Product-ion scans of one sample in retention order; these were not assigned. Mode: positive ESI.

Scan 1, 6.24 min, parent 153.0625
│ m/z │ intensidade │
│ 122.059 │ 0.06 │
│ 123.057 │ 0.10 │
│ 124.070 │ 0.05 │
│ 135.054 │ 0.30 │
│ 135.979 │ 0.05 │
│ 136.059 │ 0.03 │
│ 153.061 │ 1.00 │

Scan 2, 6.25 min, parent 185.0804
│ m/z │ intensidade │
│ 114.925 │ 0.36 │
│ 115.936 │ 0.26 │
│ 116.945 │ 0.17 │
│ 126.012 │ 0.18 │
│ 148.919 │ 0.18 │
│ 157.037 │ 0.17 │
│ 161.926 │ 0.21 │
│ 162.959 │ 0.16 │
│ 179.934 │ 0.20 │
│ 185.082 │ 1.00 │

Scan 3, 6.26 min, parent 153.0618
│ m/z │ intensidade │
│ 86.074 │ 0.06 │
│ 110.034 │ 0.11 │
│ 118.942 │ 0.10 │
│ 122.049 │ 0.06 │
│ 123.059 │ 0.37 │
│ 124.061 │ 0.07 │
│ 133.891 │ 0.08 │
│ 140.001 │ 0.07 │
│ 153.062 │ 1.00 │

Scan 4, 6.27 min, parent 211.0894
│ m/z │ intensidade │
│ 86.074 │ 0.10 │
│ 98.032 │ 0.03 │
│ 114.061 │ 0.06 │
│ 138.096 │ 0.03 │
│ 140.105 │ 0.03 │
│ 154.034 │ 0.11 │
│ 155.035 │ 0.02 │
│ 183.102 │ 0.06 │
│ 199.929 │ 0.02 │
│ 211.089 │ 1.00 │

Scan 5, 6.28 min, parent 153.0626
│ m/z │ intensidade │
│ 75.999 │ 0.09 │
│ 83.911 │ 0.08 │
│ 96.035 │ 0.09 │
│ 97.018 │ 0.08 │
│ 123.057 │ 0.22 │
│ 125.078 │ 0.09 │
│ 129.024 │ 0.10 │
│ 133.903 │ 0.08 │
│ 135.057 │ 0.12 │
│ 153.062 │ 1.00 │

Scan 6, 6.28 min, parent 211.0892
│ m/z │ intensidade │
│ 86.074 │ 0.24 │
│ 98.032 │ 0.08 │
│ 110.031 │ 0.02 │
│ 114.061 │ 0.05 │
│ 126.048 │ 0.02 │
│ 138.094 │ 0.04 │
│ 154.032 │ 0.03 │
│ 155.112 │ 0.02 │
│ 183.102 │ 0.12 │
│ 211.090 │ 1.00 │

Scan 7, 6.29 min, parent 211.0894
│ m/z │ intensidade │
│ 86.073 │ 0.12 │
│ 87.076 │ 0.04 │
│ 98.033 │ 0.13 │
│ 114.059 │ 0.05 │
│ 138.094 │ 0.04 │
│ 154.031 │ 0.11 │
│ 155.119 │ 0.04 │
│ 166.080 │ 0.04 │
│ 183.104 │ 0.12 │
│ 211.090 │ 1.00 │

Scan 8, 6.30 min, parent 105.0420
│ m/z │ intensidade │
│ 79.031 │ 0.15 │
│ 105.042 │ 1.00 │

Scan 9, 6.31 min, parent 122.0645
│ m/z │ intensidade │
│ 79.033 │ 0.05 │
│ 80.974 │ 0.10 │
│ 105.041 │ 1.00 │
│ 106.042 │ 0.05 │
│ 116.931 │ 0.09 │
│ 117.929 │ 0.04 │

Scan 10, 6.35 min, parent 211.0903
│ m/z │ intensidade │
│ 84.060 │ 0.02 │
│ 86.074 │ 0.13 │
│ 87.075 │ 0.02 │
│ 98.035 │ 0.09 │
│ 114.062 │ 0.06 │
│ 138.091 │ 0.03 │
│ 139.095 │ 0.03 │
│ 154.034 │ 0.05 │
│ 183.101 │ 0.11 │
│ 211.090 │ 1.00 │

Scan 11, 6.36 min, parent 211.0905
│ m/z │ intensidade │
│ 86.074 │ 0.14 │
│ 87.078 │ 0.02 │
│ 98.036 │ 0.06 │
│ 114.061 │ 0.03 │
│ 138.094 │ 0.03 │
│ 140.916 │ 0.01 │
│ 154.034 │ 0.10 │
│ 164.022 │ 0.02 │
│ 183.101 │ 0.02 │
│ 211.091 │ 1.00 │

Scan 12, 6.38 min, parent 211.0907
│ m/z │ intensidade │
│ 86.073 │ 0.27 │
│ 98.033 │ 0.08 │
│ 114.063 │ 0.08 │
│ 125.051 │ 0.03 │
│ 138.093 │ 0.04 │
│ 139.090 │ 0.03 │
│ 154.034 │ 0.04 │
│ 183.108 │ 0.03 │
│ 194.072 │ 0.03 │
│ 211.090 │ 1.00 │

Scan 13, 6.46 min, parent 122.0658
│ m/z │ intensidade │
│ 105.044 │ 1.00 │
│ 122.068 │ 0.13 │

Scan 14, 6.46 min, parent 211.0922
│ m/z │ intensidade │
│ 86.074 │ 0.12 │
│ 87.078 │ 0.02 │
│ 98.036 │ 0.03 │
│ 114.061 │ 0.06 │
│ 138.037 │ 0.01 │
│ 138.090 │ 0.05 │
│ 154.041 │ 0.03 │
│ 183.105 │ 0.03 │
│ 189.034 │ 0.02 │
│ 211.092 │ 1.00 │

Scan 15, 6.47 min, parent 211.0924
│ m/z │ intensidade │
│ 86.074 │ 0.20 │
│ 87.077 │ 0.01 │
│ 98.035 │ 0.06 │
│ 109.046 │ 0.01 │
│ 113.051 │ 0.01 │
│ 114.064 │ 0.02 │
│ 150.087 │ 0.01 │
│ 155.116 │ 0.01 │
│ 183.104 │ 0.07 │
│ 211.093 │ 1.00 │

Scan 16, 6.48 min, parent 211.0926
│ m/z │ intensidade │
│ 86.075 │ 0.19 │
│ 98.035 │ 0.05 │
│ 138.093 │ 0.02 │
│ 154.034 │ 0.03 │
│ 155.038 │ 0.01 │
│ 155.120 │ 0.03 │
│ 166.081 │ 0.01 │
│ 183.104 │ 0.04 │
│ 184.105 │ 0.02 │
│ 211.092 │ 1.00 │

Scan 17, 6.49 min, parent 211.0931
│ m/z │ intensidade │
│ 86.076 │ 0.15 │
│ 98.037 │ 0.04 │
│ 114.067 │ 0.02 │
│ 138.094 │ 0.01 │
│ 154.037 │ 0.03 │
│ 155.116 │ 0.02 │
│ 180.038 │ 0.02 │
│ 183.104 │ 0.06 │
│ 189.050 │ 0.02 │
│ 211.092 │ 1.00 │

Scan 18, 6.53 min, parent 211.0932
│ m/z │ intensidade │
│ 86.074 │ 0.18 │
│ 87.081 │ 0.02 │
│ 98.033 │ 0.08 │
│ 105.042 │ 0.02 │
│ 114.064 │ 0.09 │
│ 154.037 │ 0.03 │
│ 155.114 │ 0.04 │
│ 157.125 │ 0.02 │
│ 183.111 │ 0.04 │
│ 211.093 │ 1.00 │

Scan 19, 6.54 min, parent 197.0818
│ m/z │ intensidade │
│ 98.036 │ 0.03 │
│ 100.054 │ 0.02 │
│ 124.081 │ 0.04 │
│ 132.037 │ 0.02 │
│ 136.067 │ 0.02 │
│ 141.106 │ 0.06 │
│ 153.103 │ 0.03 │
│ 154.034 │ 0.06 │
│ 169.093 │ 0.18 │
│ 197.081 │ 1.00 │

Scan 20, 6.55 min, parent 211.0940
│ m/z │ intensidade │
│ 86.076 │ 0.14 │
│ 98.035 │ 0.04 │
│ 113.043 │ 0.01 │
│ 114.058 │ 0.01 │
│ 138.091 │ 0.02 │
│ 154.035 │ 0.02 │
│ 169.037 │ 0.02 │
│ 183.106 │ 0.02 │
│ 184.109 │ 0.01 │
│ 211.094 │ 1.00 │

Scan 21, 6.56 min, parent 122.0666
│ m/z │ intensidade │
│ 103.030 │ 0.06 │
│ 105.043 │ 1.00 │
│ 106.049 │ 0.07 │
│ 106.989 │ 0.07 │
│ 119.023 │ 0.12 │
│ 122.067 │ 0.22 │

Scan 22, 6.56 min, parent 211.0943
│ m/z │ intensidade │
│ 86.076 │ 0.12 │
│ 98.037 │ 0.06 │
│ 114.063 │ 0.04 │
│ 123.046 │ 0.02 │
│ 138.091 │ 0.02 │
│ 151.040 │ 0.02 │
│ 153.027 │ 0.02 │
│ 155.998 │ 0.02 │
│ 183.101 │ 0.03 │
│ 211.094 │ 1.00 │

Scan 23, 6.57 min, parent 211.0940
│ m/z │ intensidade │
│ 86.073 │ 0.11 │
│ 98.037 │ 0.12 │
│ 114.065 │ 0.12 │
│ 138.093 │ 0.14 │
│ 154.037 │ 0.12 │
│ 155.043 │ 0.03 │
│ 166.084 │ 0.03 │
│ 183.105 │ 0.11 │
│ 209.080 │ 0.03 │
│ 211.094 │ 1.00 │

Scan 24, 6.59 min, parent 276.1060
│ m/z │ intensidade │
│ 84.060 │ 0.24 │
│ 91.032 │ 0.20 │
│ 120.049 │ 0.12 │
│ 136.044 │ 0.23 │
│ 147.053 │ 0.11 │
│ 175.044 │ 0.23 │
│ 186.086 │ 0.22 │
│ 259.085 │ 1.00 │
│ 260.083 │ 0.18 │
│ 276.105 │ 0.66 │

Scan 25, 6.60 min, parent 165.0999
│ m/z │ intensidade │
│ 84.939 │ 0.07 │
│ 95.036 │ 0.22 │
│ 107.026 │ 0.14 │
│ 120.051 │ 0.53 │
│ 122.047 │ 0.07 │
│ 122.092 │ 0.12 │
│ 123.057 │ 0.07 │
│ 124.973 │ 0.06 │
│ 157.040 │ 0.09 │
│ 165.102 │ 1.00 │

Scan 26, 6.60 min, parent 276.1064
│ m/z │ intensidade │
│ 84.058 │ 0.17 │
│ 120.054 │ 0.21 │
│ 129.072 │ 0.11 │
│ 136.043 │ 0.11 │
│ 166.028 │ 0.11 │
│ 175.047 │ 0.38 │
│ 231.092 │ 0.12 │
│ 259.085 │ 0.55 │
│ 274.209 │ 0.27 │
│ 276.104 │ 1.00 │

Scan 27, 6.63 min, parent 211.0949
│ m/z │ intensidade │
│ 86.076 │ 0.13 │
│ 87.078 │ 0.05 │
│ 98.038 │ 0.09 │
│ 114.065 │ 0.03 │
│ 138.095 │ 0.10 │
│ 148.965 │ 0.02 │
│ 154.037 │ 0.07 │
│ 166.084 │ 0.02 │
│ 183.108 │ 0.05 │
│ 211.095 │ 1.00 │

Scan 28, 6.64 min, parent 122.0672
│ m/z │ intensidade │
│ 79.033 │ 0.06 │
│ 80.910 │ 0.06 │
│ 97.994 │ 0.07 │
│ 105.045 │ 1.00 │
│ 106.044 │ 0.05 │
│ 116.950 │ 0.04 │
│ 122.067 │ 0.22 │

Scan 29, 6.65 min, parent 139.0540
│ m/z │ intensidade │
│ 80.030 │ 0.07 │
│ 96.060 │ 0.11 │
│ 100.971 │ 0.13 │
│ 108.040 │ 0.19 │
│ 110.054 │ 0.15 │
│ 115.932 │ 0.12 │
│ 121.049 │ 0.63 │
│ 139.055 │ 1.00 │

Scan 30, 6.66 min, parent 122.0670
│ m/z │ intensidade │
│ 80.037 │ 0.06 │
│ 81.015 │ 0.05 │
│ 81.048 │ 0.07 │
│ 92.880 │ 0.05 │
│ 105.045 │ 1.00 │
│ 106.045 │ 0.14 │
│ 122.070 │ 0.29 │

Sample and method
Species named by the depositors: Escherichia coli
Instrument: maXis 4G
Extract: solid-phase extraction, methanol eluate
Material: culture supernatant
Medium: tryptic soy broth
Title: AMG Bloom Attack
